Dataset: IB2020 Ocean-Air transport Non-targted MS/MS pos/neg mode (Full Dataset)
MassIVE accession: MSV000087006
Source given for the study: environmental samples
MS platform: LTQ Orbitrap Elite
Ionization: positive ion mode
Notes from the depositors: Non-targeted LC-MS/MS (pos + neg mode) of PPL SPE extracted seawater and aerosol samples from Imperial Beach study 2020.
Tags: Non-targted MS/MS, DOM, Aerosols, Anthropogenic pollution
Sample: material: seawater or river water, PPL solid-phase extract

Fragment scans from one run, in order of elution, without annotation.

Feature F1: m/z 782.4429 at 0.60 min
434.688 | 37; 432.690 | 137; 430.694 | 110; 428.695 | 25; 376.727 | 40; 374.733 | 211; 372.736 | 280; 370.740 | 84; 318.772 | 26; 316.775 | 194; 314.778 | 328; 312.781 | 129; 270.798 | 13; 260.813 | 35; 258.817 | 368; 256.820 | 999; 254.823 | 565; 200.858 | 63; 198.861 | 259; 196.864 | 231; 140.903 | 25; 138.906 | 36; 96.921 | 20; 82.944 | 82; 80.947 | 234

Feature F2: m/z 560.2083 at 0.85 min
540.595 | 28; 471.136 | 24; 415.131 | 87; 402.161 | 61; 333.128 | 999; 327.049 | 23; 265.079 | 38; 224.090 | 42; 221.089 | 43; 213.037 | 24; 210.075 | 184; 184.096 | 70; 180.101 | 102; 179.793 | 24; 175.085 | 53; 166.086 | 379; 164.070 | 321; 152.070 | 61; 76.011 | 22; 73.075 | 21; 66.072 | 21

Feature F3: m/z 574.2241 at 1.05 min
538.198 | 30; 517.009 | 15; 506.176 | 141; 488.161 | 37; 476.166 | 57; 474.147 | 78; 462.184 | 15; 460.171 | 104; 448.168 | 63; 446.154 | 15; 442.161 | 15; 428.142 | 48; 416.143 | 42; 415.135 | 72; 389.134 | 26; 382.139 | 15; 357.103 | 15; 333.128 | 559; 285.107 | 20; 279.097 | 29; 265.082 | 24; 260.113 | 33; 253.118 | 30; 242.102 | 71; 238.107 | 270; 224.091 | 999; 222.075 | 557; 221.093 | 36; 219.074 | 49; 210.075 | 65; 200.092 | 28; 196.097 | 48; 182.081 | 23; 175.086 | 16; 164.070 | 44; 163.063 | 28

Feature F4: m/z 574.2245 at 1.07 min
538.196 | 40; 506.176 | 152; 492.192 | 17; 488.161 | 26; 478.180 | 29; 476.163 | 37; 474.145 | 72; 460.170 | 121; 448.169 | 44; 442.159 | 31; 428.143 | 49; 416.141 | 26; 415.133 | 77; 389.135 | 33; 357.106 | 20; 333.128 | 645; 285.107 | 37; 279.097 | 38; 267.097 | 21; 265.081 | 38; 260.113 | 24; 242.102 | 87; 238.107 | 254; 224.091 | 999; 222.075 | 623; 221.092 | 42; 219.076 | 37; 210.076 | 58; 208.060 | 21; 207.077 | 23; 196.098 | 34; 195.076 | 23; 182.081 | 25; 175.086 | 31; 164.071 | 50; 152.070 | 33

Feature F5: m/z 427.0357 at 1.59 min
427.035 | 999; 412.009 | 16; 409.232 | 14; 409.124 | 21; 391.114 | 12; 381.128 | 14; 363.116 | 12; 332.120 | 17; 300.130 | 54; 299.123 | 112; 285.107 | 60; 283.129 | 33; 282.121 | 12; 272.135 | 12; 271.128 | 302; 269.113 | 774; 267.097 | 10; 257.076 | 27; 253.117 | 27; 252.110 | 10; 251.102 | 13; 244.081 | 46; 243.099 | 12; 241.118 | 30; 241.082 | 9; 240.110 | 11; 239.103 | 20; 237.087 | 18; 226.071 | 12; 225.087 | 10; 216.086 | 20; 213.086 | 28; 212.055 | 23; 209.092 | 16; 203.078 | 18; 199.071 | 12

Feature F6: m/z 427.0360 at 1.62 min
427.035 | 999; 412.011 | 13; 409.122 | 8; 332.120 | 13; 300.131 | 53; 299.123 | 117; 285.107 | 52; 283.128 | 28; 282.120 | 8; 271.128 | 280; 269.112 | 708; 257.076 | 26; 253.118 | 23; 252.110 | 13; 251.101 | 12; 245.075 | 11; 244.081 | 43; 243.097 | 11; 241.117 | 38; 241.082 | 11; 240.110 | 11; 239.102 | 15; 237.086 | 10; 226.071 | 9; 223.107 | 10; 216.086 | 20; 213.086 | 28; 212.055 | 28; 209.092 | 12; 203.079 | 17; 199.069 | 11

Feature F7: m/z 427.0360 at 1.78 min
427.035 | 999; 412.011 | 13; 332.120 | 11; 300.130 | 59; 299.123 | 106; 285.107 | 50; 283.128 | 29; 272.132 | 32; 271.128 | 270; 270.116 | 72; 269.112 | 683; 267.097 | 7; 257.076 | 23; 253.117 | 25; 252.110 | 10; 251.102 | 12; 245.076 | 12; 244.081 | 40; 243.096 | 13; 241.117 | 37; 241.083 | 8; 240.109 | 12; 239.102 | 16; 237.086 | 15; 226.071 | 10; 223.107 | 9; 216.086 | 16; 213.123 | 8; 213.086 | 25; 212.055 | 24; 209.092 | 12; 203.078 | 19; 199.071 | 9

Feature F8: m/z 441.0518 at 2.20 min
441.050 | 999; 426.027 | 22; 423.136 | 20; 409.158 | 9; 377.130 | 10; 346.134 | 10; 314.146 | 49; 313.138 | 129; 299.122 | 65; 297.143 | 38; 296.134 | 9; 285.144 | 350; 283.128 | 759; 281.112 | 14; 271.092 | 45; 267.134 | 25; 265.117 | 20; 259.092 | 18; 258.096 | 42; 255.135 | 19; 254.124 | 13; 253.117 | 25; 251.102 | 23; 245.112 | 11; 241.117 | 30; 240.085 | 11; 237.122 | 9; 230.101 | 12; 227.101 | 28; 226.070 | 30; 223.108 | 19; 217.094 | 17; 213.121 | 11; 213.086 | 20; 198.074 | 10; 195.076 | 10

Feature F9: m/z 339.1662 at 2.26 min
322.128 | 64; 322.091 | 69; 321.145 | 694; 321.107 | 464; 311.168 | 48; 307.128 | 416; 304.116 | 38; 303.133 | 83; 303.096 | 149; 297.109 | 38; 295.175 | 130; 294.131 | 55; 294.097 | 42; 293.151 | 63; 293.112 | 213; 292.928 | 38; 289.116 | 91; 289.086 | 43; 279.133 | 53; 279.096 | 53; 278.100 | 42; 277.166 | 316; 277.116 | 65; 276.123 | 49; 276.086 | 47; 275.097 | 50; 267.180 | 269; 251.102 | 41; 249.169 | 50; 236.066 | 55; 226.081 | 999; 211.106 | 35; 184.059 | 43; 168.065 | 50; 152.070 | 40; 138.054 | 44

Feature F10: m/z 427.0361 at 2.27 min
427.035 | 999; 412.011 | 12; 332.120 | 13; 300.130 | 59; 299.123 | 132; 285.107 | 55; 283.128 | 27; 272.134 | 7; 271.128 | 273; 270.117 | 11; 269.112 | 695; 267.098 | 8; 257.076 | 28; 253.118 | 23; 252.110 | 8; 251.103 | 10; 245.076 | 9; 244.081 | 42; 243.097 | 11; 241.117 | 34; 240.109 | 9; 239.102 | 21; 237.086 | 18; 226.070 | 8; 223.106 | 9; 216.086 | 12; 213.086 | 25; 212.055 | 26; 209.092 | 14; 203.079 | 17; 199.072 | 7

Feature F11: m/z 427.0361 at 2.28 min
427.035 | 999; 412.011 | 13; 332.120 | 15; 300.130 | 58; 299.123 | 124; 285.107 | 57; 283.128 | 27; 272.133 | 14; 271.128 | 282; 270.116 | 26; 269.113 | 676; 267.097 | 9; 257.076 | 32; 253.118 | 24; 252.110 | 8; 251.102 | 11; 245.076 | 10; 244.081 | 41; 243.098 | 11; 241.118 | 30; 240.110 | 11; 239.102 | 18; 237.086 | 17; 226.071 | 10; 223.108 | 11; 216.085 | 9; 213.123 | 7; 213.086 | 22; 212.055 | 33; 209.091 | 15; 203.078 | 19; 199.071 | 10

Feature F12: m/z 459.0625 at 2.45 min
441.126 | 15; 427.033 | 77; 387.003 | 43; 361.141 | 85; 331.149 | 105; 299.123 | 11; 275.123 | 43; 271.128 | 23; 269.113 | 35; 261.107 | 999; 260.099 | 466; 259.091 | 11; 246.084 | 12; 243.098 | 11; 242.088 | 11; 231.096 | 93; 229.081 | 70; 216.109 | 17; 214.094 | 11; 213.086 | 49; 201.086 | 397; 200.078 | 11; 198.961 | 961; 169.059 | 13; 160.059 | 11; 128.033 | 14; 89.059 | 13; 72.056 | 127

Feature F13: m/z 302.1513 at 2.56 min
302.148 | 999; 285.124 | 8; 284.187 | 7; 284.092 | 13; 284.056 | 7; 274.104 | 20; 260.092 | 11; 258.149 | 9; 256.097 | 14; 246.076 | 8; 104.106 | 10

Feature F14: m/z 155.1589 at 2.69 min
155.158 | 999; 121.097 | 714; 93.066 | 13; 92.060 | 265; 91.054 | 149

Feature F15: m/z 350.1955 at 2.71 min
350.195 | 999; 333.143 | 9; 332.183 | 23; 332.151 | 23; 332.114 | 38; 332.076 | 7; 314.138 | 5; 304.118 | 20; 286.106 | 8; 258.113 | 6

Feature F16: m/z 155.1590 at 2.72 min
155.158 | 999; 121.097 | 713; 93.066 | 13; 92.060 | 263; 91.054 | 158

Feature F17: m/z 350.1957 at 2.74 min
350.196 | 999; 333.142 | 15; 332.187 | 19; 332.151 | 30; 332.115 | 52; 332.076 | 6; 318.099 | 7; 314.104 | 5; 306.173 | 7; 305.151 | 8; 305.117 | 5; 304.157 | 6; 304.119 | 23; 290.142 | 5; 290.102 | 7; 286.105 | 9; 276.125 | 5

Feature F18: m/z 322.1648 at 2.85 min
322.166 | 999; 304.162 | 14; 304.119 | 23; 304.082 | 18; 294.133 | 5; 290.100 | 7; 276.120 | 14; 276.086 | 12; 262.105 | 8; 258.075 | 6; 248.090 | 6

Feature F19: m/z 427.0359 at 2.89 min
427.035 | 999; 379.014 | 27; 286.111 | 81; 285.107 | 779; 252.110 | 21; 241.117 | 12; 237.087 | 64; 198.076 | 13

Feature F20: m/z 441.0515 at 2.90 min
441.050 | 999; 426.024 | 20; 423.171 | 32; 423.126 | 45; 413.131 | 19; 405.165 | 18; 405.125 | 22; 395.143 | 26; 381.128 | 22; 379.134 | 19; 377.133 | 21; 314.145 | 61; 313.139 | 137; 299.123 | 67; 297.143 | 41; 285.144 | 381; 283.128 | 763; 271.093 | 79; 269.113 | 20; 267.133 | 36; 265.119 | 28; 259.093 | 18; 258.096 | 54; 257.112 | 24; 255.133 | 21; 254.125 | 19; 253.117 | 28; 251.102 | 22; 241.117 | 36; 239.102 | 23; 227.102 | 24; 226.070 | 24; 223.107 | 29; 217.093 | 30; 213.087 | 24; 198.074 | 21

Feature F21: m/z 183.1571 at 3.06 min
183.157 | 80; 165.146 | 999; 155.085 | 18; 131.085 | 11; 123.080 | 16

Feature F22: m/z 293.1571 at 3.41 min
293.156 | 999; 275.146 | 49; 172.124 | 63; 171.120 | 897; 153.110 | 19; 127.130 | 16; 105.033 | 34; 85.084 | 9

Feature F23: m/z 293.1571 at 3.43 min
293.157 | 999; 275.146 | 52; 172.124 | 66; 171.120 | 912; 153.110 | 19; 127.131 | 16; 105.033 | 38; 85.084 | 10

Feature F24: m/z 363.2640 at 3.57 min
363.263 | 999; 346.125 | 7; 345.180 | 8; 345.141 | 30; 345.104 | 7; 331.130 | 7; 327.126 | 5; 317.143 | 13; 317.108 | 5; 303.130 | 5; 299.127 | 8; 257.115 | 6

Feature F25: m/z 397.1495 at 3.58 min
380.132 | 99; 379.227 | 88; 379.186 | 117; 379.150 | 999; 379.103 | 94; 369.134 | 129; 361.136 | 213; 352.137 | 152; 351.157 | 318; 351.111 | 116; 347.122 | 79; 343.116 | 86; 337.139 | 137; 333.138 | 236; 325.140 | 92; 323.126 | 86; 319.121 | 90; 315.123 | 222; 309.141 | 77; 307.127 | 136; 305.140 | 81; 305.109 | 92; 301.107 | 103; 287.127 | 140; 273.110 | 117; 263.103 | 627; 259.096 | 85; 245.115 | 81; 245.094 | 240; 235.095 | 88; 227.106 | 94; 203.107 | 81; 193.085 | 105; 191.081 | 449; 161.096 | 78; 99.044 | 80

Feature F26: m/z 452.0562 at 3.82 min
434.182 | 104; 434.132 | 83; 433.304 | 27; 416.171 | 47; 416.131 | 34; 406.147 | 44; 398.156 | 30; 392.170 | 30; 388.174 | 37; 388.137 | 52; 374.124 | 29; 360.145 | 30; 360.107 | 20; 346.163 | 28; 344.147 | 31; 325.150 | 112; 324.144 | 51; 280.153 | 999; 268.094 | 17; 266.137 | 93; 252.159 | 38; 252.122 | 86; 238.107 | 82; 225.099 | 51; 222.148 | 45; 208.095 | 18; 206.117 | 27; 194.081 | 38; 185.065 | 18; 172.919 | 17; 166.085 | 34; 164.070 | 27; 154.085 | 24; 150.090 | 25; 140.071 | 22; 126.055 | 33

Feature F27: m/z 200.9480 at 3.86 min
200.948 | 999; 195.080 | 8; 177.069 | 28; 173.096 | 9; 172.953 | 33

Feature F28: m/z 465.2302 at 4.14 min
465.226 | 999; 447.170 | 119; 447.122 | 46; 433.148 | 28; 429.157 | 53; 421.139 | 42; 419.171 | 41; 419.133 | 28; 405.153 | 30; 403.172 | 35; 403.134 | 31; 401.157 | 38; 387.144 | 33; 383.147 | 36; 373.165 | 22; 365.137 | 21; 359.148 | 34; 341.138 | 30; 337.141 | 29; 333.139 | 21; 327.121 | 24; 319.127 | 24; 313.141 | 33; 313.105 | 22; 309.146 | 33; 297.145 | 22; 295.130 | 23; 285.147 | 23; 243.099 | 22; 229.085 | 28; 219.099 | 21; 203.106 | 25; 179.070 | 23; 178.122 | 35; 163.074 | 25; 149.060 | 25

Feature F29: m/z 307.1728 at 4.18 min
307.172 | 711; 275.146 | 13; 186.139 | 79; 185.136 | 999; 153.110 | 15; 105.033 | 15; 85.084 | 14

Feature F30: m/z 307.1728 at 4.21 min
307.172 | 801; 275.147 | 13; 186.139 | 76; 185.136 | 999; 153.110 | 15; 105.033 | 13; 85.084 | 15

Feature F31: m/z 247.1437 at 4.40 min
247.145 | 999; 241.064 | 45; 237.101 | 24; 232.124 | 35; 232.087 | 25; 230.117 | 288; 229.122 | 71; 229.097 | 57; 229.084 | 37; 227.048 | 87; 219.138 | 30; 219.116 | 43; 219.101 | 34; 212.106 | 78; 205.120 | 39; 205.083 | 44; 204.138 | 38; 203.107 | 30; 202.122 | 570; 202.086 | 42; 201.126 | 111; 201.089 | 90; 191.107 | 34; 188.106 | 79; 187.111 | 98; 187.074 | 46; 185.095 | 25; 183.116 | 23; 175.075 | 33; 174.091 | 29; 173.132 | 36; 173.095 | 61; 159.117 | 45; 159.080 | 40; 147.055 | 74; 145.101 | 39

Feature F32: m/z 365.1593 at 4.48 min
347.151 | 999; 347.112 | 406; 333.144 | 237; 329.175 | 258; 329.139 | 514; 321.129 | 196; 319.156 | 766; 319.120 | 184; 311.128 | 147; 305.141 | 331; 305.105 | 166; 301.144 | 744; 301.109 | 221; 287.128 | 383; 285.147 | 172; 283.132 | 364; 273.147 | 382; 273.111 | 220; 269.118 | 160; 259.132 | 383; 259.096 | 157; 257.154 | 168; 257.116 | 187; 255.137 | 366; 245.117 | 198; 241.121 | 300; 231.136 | 178; 231.101 | 153; 229.122 | 152; 227.105 | 174; 217.122 | 167; 215.106 | 192; 203.107 | 170; 191.106 | 151; 177.091 | 147; 151.075 | 186

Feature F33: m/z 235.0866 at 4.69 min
235.087 | 999; 220.124 | 7; 217.120 | 17; 217.099 | 34; 217.049 | 14; 207.139 | 7; 207.118 | 12; 193.086 | 5; 189.126 | 13; 189.090 | 14; 175.112 | 11; 175.075 | 10; 171.117 | 5; 161.096 | 10; 151.075 | 6; 151.038 | 18; 147.117 | 6; 147.080 | 6; 111.053 | 6

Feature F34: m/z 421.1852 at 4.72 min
403.181 | 871; 403.130 | 999; 385.165 | 752; 385.127 | 225; 377.153 | 487; 375.187 | 399; 375.141 | 764; 367.154 | 367; 361.166 | 312; 361.126 | 355; 359.182 | 261; 359.143 | 499; 357.168 | 698; 357.132 | 526; 347.148 | 234; 343.152 | 420; 339.156 | 592; 339.119 | 317; 333.128 | 282; 331.152 | 259; 329.174 | 409; 329.141 | 364; 325.141 | 297; 315.157 | 464; 315.121 | 304; 313.178 | 229; 313.140 | 347; 311.162 | 419; 311.132 | 336; 301.141 | 250; 297.146 | 336; 297.111 | 246; 287.126 | 232; 283.130 | 406; 227.106 | 224; 193.084 | 221

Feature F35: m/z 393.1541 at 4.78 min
393.150 | 999; 375.181 | 64; 375.142 | 160; 361.130 | 31; 357.169 | 47; 357.131 | 95; 349.161 | 37; 347.185 | 41; 347.147 | 110; 339.156 | 29; 333.133 | 48; 331.152 | 43; 329.173 | 66; 329.137 | 93; 315.158 | 36; 315.121 | 49; 311.163 | 36; 311.126 | 52; 301.142 | 66; 287.126 | 40; 285.148 | 34; 283.133 | 52; 273.111 | 28; 271.131 | 30; 269.151 | 30; 269.115 | 34; 259.132 | 39; 255.138 | 37; 243.136 | 34; 241.122 | 43; 231.101 | 31; 229.122 | 30; 217.121 | 29; 215.106 | 28; 203.106 | 29; 135.080 | 35

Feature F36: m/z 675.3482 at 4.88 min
675.345 | 999; 657.221 | 10; 602.343 | 21; 601.345 | 237; 234.110 | 24; 206.116 | 26; 177.114 | 17; 176.106 | 222

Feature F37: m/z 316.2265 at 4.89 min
316.225 | 999; 299.147 | 16; 298.181 | 6; 298.146 | 16; 298.108 | 16; 288.163 | 8; 288.125 | 6; 281.137 | 9; 270.147 | 11; 270.113 | 12; 256.135 | 7; 242.125 | 5

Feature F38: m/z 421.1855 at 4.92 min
421.191 | 999; 403.177 | 200; 403.126 | 97; 389.118 | 50; 385.165 | 110; 377.157 | 63; 375.181 | 110; 375.141 | 85; 367.154 | 49; 361.165 | 73; 359.177 | 53; 359.147 | 61; 357.170 | 135; 357.133 | 80; 343.154 | 65; 343.118 | 41; 339.159 | 115; 339.122 | 42; 331.154 | 45; 329.174 | 58; 329.139 | 66; 325.141 | 49; 315.159 | 57; 315.123 | 41; 311.163 | 67; 311.127 | 57; 297.146 | 52; 297.111 | 43; 287.128 | 54; 285.148 | 43; 283.134 | 40; 271.133 | 48; 245.118 | 46; 227.107 | 44; 203.107 | 41; 109.065 | 41

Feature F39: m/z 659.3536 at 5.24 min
659.352 | 999; 626.594 | 7; 625.917 | 9; 585.350 | 227; 468.479 | 7; 392.756 | 7; 367.159 | 8; 349.781 | 10; 349.239 | 8; 323.238 | 8; 286.852 | 8; 252.124 | 8; 234.113 | 31; 230.988 | 8; 216.101 | 15; 206.117 | 34; 200.786 | 8; 199.897 | 8; 189.840 | 8; 177.112 | 14; 176.106 | 168; 95.049 | 8; 91.911 | 7; 68.068 | 7; 50.987 | 7

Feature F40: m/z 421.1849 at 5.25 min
421.187 | 999; 403.175 | 189; 403.125 | 84; 385.162 | 97; 377.193 | 43; 377.156 | 52; 375.182 | 84; 375.142 | 63; 367.152 | 57; 361.164 | 62; 361.128 | 41; 359.183 | 49; 357.168 | 141; 357.134 | 54; 343.155 | 57; 339.158 | 102; 329.174 | 70; 329.138 | 59; 325.141 | 52; 315.158 | 67; 311.163 | 58; 301.142 | 42; 297.149 | 58; 297.112 | 44; 269.153 | 41; 245.117 | 44; 229.122 | 38; 203.106 | 37; 198.975 | 46; 187.111 | 39; 177.090 | 37; 173.096 | 38; 163.111 | 38; 149.096 | 41; 123.080 | 45; 121.101 | 38
